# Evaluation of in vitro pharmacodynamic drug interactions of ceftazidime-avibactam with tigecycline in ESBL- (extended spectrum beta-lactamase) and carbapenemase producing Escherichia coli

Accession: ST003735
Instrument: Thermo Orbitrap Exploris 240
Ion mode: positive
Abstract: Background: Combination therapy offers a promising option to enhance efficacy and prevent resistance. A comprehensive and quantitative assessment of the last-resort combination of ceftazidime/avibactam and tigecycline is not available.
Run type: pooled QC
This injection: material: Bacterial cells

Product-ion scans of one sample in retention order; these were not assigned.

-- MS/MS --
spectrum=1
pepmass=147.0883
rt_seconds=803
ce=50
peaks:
84.081/100
130.086/20

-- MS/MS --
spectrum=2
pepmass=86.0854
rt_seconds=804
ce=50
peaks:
69.070/100
41.038/22

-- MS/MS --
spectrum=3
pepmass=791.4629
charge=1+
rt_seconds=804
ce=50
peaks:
84.081/100
120.081/24
201.077/16
196.802/16

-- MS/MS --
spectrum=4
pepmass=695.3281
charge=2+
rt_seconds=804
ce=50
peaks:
228.418/100
695.329/38
171.078/9
928.703/7
338.638/6
169.156/6
395.469/6
959.091/6
266.615/5
309.692/5
407.966/5

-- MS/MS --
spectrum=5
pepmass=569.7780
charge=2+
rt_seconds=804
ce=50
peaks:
228.434/100
228.401/99
913.451/47
372.221/34
822.840/30
502.481/28
257.850/27
722.736/27
129.102/27
263.512/26
155.082/26
237.878/25
132.452/25
1090.905/25
311.743/24

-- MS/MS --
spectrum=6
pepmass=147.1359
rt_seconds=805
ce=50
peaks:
84.081/100
130.086/18

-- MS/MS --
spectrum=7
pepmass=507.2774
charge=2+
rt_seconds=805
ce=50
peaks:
507.278/100
143.118/73
413.714/62
826.414/43
171.077/28
115.086/26
422.228/25
143.081/24
713.368/24
228.431/23
112.087/18
420.227/17
197.104/17
843.438/13
414.215/12
143.106/12
376.195/12
708.137/11
266.854/10
152.081/10
478.765/10
714.390/10
314.165/10
384.635/10
111.199/9

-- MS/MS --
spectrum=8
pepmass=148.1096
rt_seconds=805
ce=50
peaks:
85.084/100
84.081/33
131.090/22

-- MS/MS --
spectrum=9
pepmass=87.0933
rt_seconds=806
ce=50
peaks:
70.073/100
42.042/21
41.038/15

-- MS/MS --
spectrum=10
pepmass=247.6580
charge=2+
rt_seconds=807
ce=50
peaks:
70.065/100
228.408/73
84.081/48
110.071/39
156.077/26
228.439/18
129.102/16
72.081/13
130.086/13
85.084/12
147.113/8
74.060/6
203.659/6
286.528/5
94.645/5

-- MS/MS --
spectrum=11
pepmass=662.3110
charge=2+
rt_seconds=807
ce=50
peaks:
228.412/100
187.108/16
171.077/13
143.081/12
531.515/11
438.845/11
273.313/10
453.650/10
373.971/10

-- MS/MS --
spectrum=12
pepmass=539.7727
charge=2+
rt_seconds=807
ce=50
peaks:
228.425/100
539.771/79
1023.344/43
174.086/32
630.271/31
190.112/29

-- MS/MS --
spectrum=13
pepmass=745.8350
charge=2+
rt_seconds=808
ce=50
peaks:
228.416/100
228.463/22
228.362/18
228.520/14
419.646/12
365.188/12
228.311/12
356.750/11

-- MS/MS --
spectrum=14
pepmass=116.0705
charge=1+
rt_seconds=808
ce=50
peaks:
70.065/100
116.071/20

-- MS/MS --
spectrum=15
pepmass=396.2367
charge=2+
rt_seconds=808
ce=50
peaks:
84.081/100
228.405/55
228.435/27
231.149/15
120.081/15
548.306/13
310.812/12
301.788/11
155.314/9
156.609/9

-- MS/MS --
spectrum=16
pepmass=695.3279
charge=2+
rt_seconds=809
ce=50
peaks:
695.330/100
228.412/50
582.300/36
171.077/16
175.121/15
158.092/13
950.479/12
181.059/11

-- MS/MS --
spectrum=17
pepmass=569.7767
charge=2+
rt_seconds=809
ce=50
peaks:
228.427/100
171.076/26
143.081/17
1031.144/15
245.132/14
284.024/14
259.843/13

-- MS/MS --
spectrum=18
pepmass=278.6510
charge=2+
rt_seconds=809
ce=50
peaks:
228.411/100
70.065/41
153.066/31
195.076/19
125.071/13
249.128/11
84.081/11
311.143/11
175.119/10
239.073/9
158.092/9
112.088/9
303.179/8
283.147/7
237.100/7
60.137/7
74.304/7
238.596/7
253.443/7
193.272/6

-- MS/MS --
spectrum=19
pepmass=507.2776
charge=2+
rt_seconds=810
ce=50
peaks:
507.280/100
143.117/79
413.712/57
826.411/56
228.425/37
171.076/33
143.082/28
713.367/27
422.223/27
112.087/24
414.214/21
656.350/20
115.087/15
198.428/13
530.265/13
282.367/12
215.452/11
132.615/11

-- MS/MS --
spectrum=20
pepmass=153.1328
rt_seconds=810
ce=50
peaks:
89.097/100
136.107/18
79.942/4
45.924/4

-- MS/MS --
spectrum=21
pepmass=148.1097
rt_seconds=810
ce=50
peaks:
85.084/100
84.081/29
131.090/17
84.044/5

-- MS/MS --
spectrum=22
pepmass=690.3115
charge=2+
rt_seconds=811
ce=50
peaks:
228.411/100
187.108/70
926.391/52
171.077/35
454.231/32
228.437/31
231.900/31
151.067/28
149.653/28
162.822/27
200.190/26

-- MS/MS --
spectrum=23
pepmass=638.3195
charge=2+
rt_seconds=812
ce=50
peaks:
228.409/100
228.440/16
1090.505/11
285.072/6
554.471/6
441.825/6

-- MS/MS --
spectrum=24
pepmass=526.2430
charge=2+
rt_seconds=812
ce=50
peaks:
228.417/100
766.345/13
110.071/9
189.087/9
198.171/8
548.990/8
195.327/7

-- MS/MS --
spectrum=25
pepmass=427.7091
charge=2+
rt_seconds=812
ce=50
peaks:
228.417/100
611.255/21
483.194/19
155.046/14
129.102/13
115.086/10
93.085/9
106.180/8

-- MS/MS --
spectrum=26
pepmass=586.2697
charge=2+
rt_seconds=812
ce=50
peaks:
228.432/100
228.383/77
187.107/35
409.853/30
957.453/30
272.906/28

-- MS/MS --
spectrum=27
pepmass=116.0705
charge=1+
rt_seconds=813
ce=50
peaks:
70.065/100
116.071/22

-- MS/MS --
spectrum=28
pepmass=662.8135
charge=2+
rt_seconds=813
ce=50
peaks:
228.427/100
228.396/24
187.108/18
171.077/13
323.733/10
156.823/10
181.586/10
454.230/10
246.061/10
724.097/9
321.356/9
314.372/8

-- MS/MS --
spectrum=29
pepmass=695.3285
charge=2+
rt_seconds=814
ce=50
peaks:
228.425/100
695.334/36
800.342/18
171.076/15
182.970/14
646.478/14

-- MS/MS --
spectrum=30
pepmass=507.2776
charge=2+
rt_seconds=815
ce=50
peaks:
228.402/100
228.433/78
143.118/47
826.424/39
658.354/29
507.283/28
210.311/28
385.531/27
124.488/27
863.434/26
148.760/26
413.713/24
143.081/24
111.556/23

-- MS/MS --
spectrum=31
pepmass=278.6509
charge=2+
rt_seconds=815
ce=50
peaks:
228.426/100
70.065/80
153.066/61
195.076/40
84.081/38
125.071/37
303.175/28
525.943/24
112.087/24
433.647/22

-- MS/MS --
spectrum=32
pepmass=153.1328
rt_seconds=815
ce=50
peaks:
89.097/100
136.107/13
134.841/5
45.925/5

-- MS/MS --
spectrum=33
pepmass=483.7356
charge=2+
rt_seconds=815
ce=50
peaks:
228.407/100
187.109/72
336.228/36
693.681/31

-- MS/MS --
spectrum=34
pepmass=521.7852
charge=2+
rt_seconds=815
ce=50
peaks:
129.102/100
228.432/96
228.385/82

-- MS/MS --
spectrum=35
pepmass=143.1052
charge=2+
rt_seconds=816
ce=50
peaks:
228.404/100
228.437/59
92.563/16
70.065/12
98.060/10
106.560/10
58.641/9
133.469/9
178.703/8
78.587/8
68.783/8
228.764/8
182.052/8

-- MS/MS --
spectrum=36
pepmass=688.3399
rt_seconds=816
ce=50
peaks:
228.418/100
129.102/19
148.528/14
331.069/13
275.556/12
397.585/11

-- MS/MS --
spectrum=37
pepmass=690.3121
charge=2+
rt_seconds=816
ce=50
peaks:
187.108/100
228.423/79
171.076/60
143.081/42
798.328/34
454.229/33
448.203/32
728.341/31
756.334/29

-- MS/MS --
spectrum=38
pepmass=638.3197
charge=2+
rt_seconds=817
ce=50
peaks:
228.417/100
1090.530/27
495.223/26
736.128/21
395.058/20
711.061/20
847.460/19
156.100/19

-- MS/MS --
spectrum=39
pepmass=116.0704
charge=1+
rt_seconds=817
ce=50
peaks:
70.065/100
116.071/22

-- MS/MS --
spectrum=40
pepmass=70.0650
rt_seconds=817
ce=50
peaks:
70.065/100
43.054/1

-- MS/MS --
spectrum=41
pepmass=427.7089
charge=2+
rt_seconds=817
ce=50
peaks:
228.405/100
483.195/89
611.253/76
155.045/67
228.436/59
244.166/54
583.261/44
411.211/37
129.102/34
112.087/31
554.223/30
147.112/29
368.169/28
95.061/28
115.345/27
223.349/26
741.261/24
204.878/24
449.525/23
233.062/23
158.652/22
250.847/21
224.821/21
186.056/20

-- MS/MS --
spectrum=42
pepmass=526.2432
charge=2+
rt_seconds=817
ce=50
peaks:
228.417/100
110.072/35
766.354/30
286.138/15
137.479/13
273.483/12
113.834/11

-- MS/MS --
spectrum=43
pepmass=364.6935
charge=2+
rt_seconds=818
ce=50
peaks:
228.417/100
86.060/38
364.697/16
141.101/14
454.817/14
194.395/12
203.889/12
106.303/11

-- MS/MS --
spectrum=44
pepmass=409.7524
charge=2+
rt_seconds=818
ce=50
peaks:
228.431/100
228.398/56
129.102/51
86.096/29
140.071/26
203.103/23
111.033/17
89.594/16
394.885/15
133.149/13

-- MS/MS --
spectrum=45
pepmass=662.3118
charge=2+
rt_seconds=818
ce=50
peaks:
228.413/100
143.082/22
171.078/20
187.108/20
357.170/16
472.665/15
186.688/15
338.632/14
588.189/14
488.108/13

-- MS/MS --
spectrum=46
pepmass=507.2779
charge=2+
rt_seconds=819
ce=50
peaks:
228.432/100
228.400/61
507.280/27
557.280/26
144.803/24
738.633/23
238.153/22
112.087/22
171.076/22
127.086/21
257.169/19
155.081/18

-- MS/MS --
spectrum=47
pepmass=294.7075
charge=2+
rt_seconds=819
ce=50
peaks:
72.081/100
84.081/69
129.102/66
228.427/53
86.097/38
182.262/9
228.910/9
74.428/9
563.775/9
108.780/9
501.604/9

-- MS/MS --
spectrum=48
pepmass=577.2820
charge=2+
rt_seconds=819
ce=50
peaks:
228.424/100
228.394/14
129.103/10
851.509/6
262.140/6
484.879/6
251.355/5
189.146/5

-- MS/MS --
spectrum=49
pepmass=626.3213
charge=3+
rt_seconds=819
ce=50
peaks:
228.418/100
975.245/15
1154.660/14
274.477/12
197.052/12

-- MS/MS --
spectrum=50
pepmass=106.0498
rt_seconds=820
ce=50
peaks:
60.044/100
41.876/9
47.182/9
79.260/9
91.362/8
41.047/8
40.376/7

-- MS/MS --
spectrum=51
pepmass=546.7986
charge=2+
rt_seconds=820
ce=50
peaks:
228.404/100
228.436/53
127.087/32
546.797/26
155.082/19
485.749/16
232.641/14
135.323/13
218.941/13
293.807/13
293.850/13
114.814/13
979.300/13
125.396/12
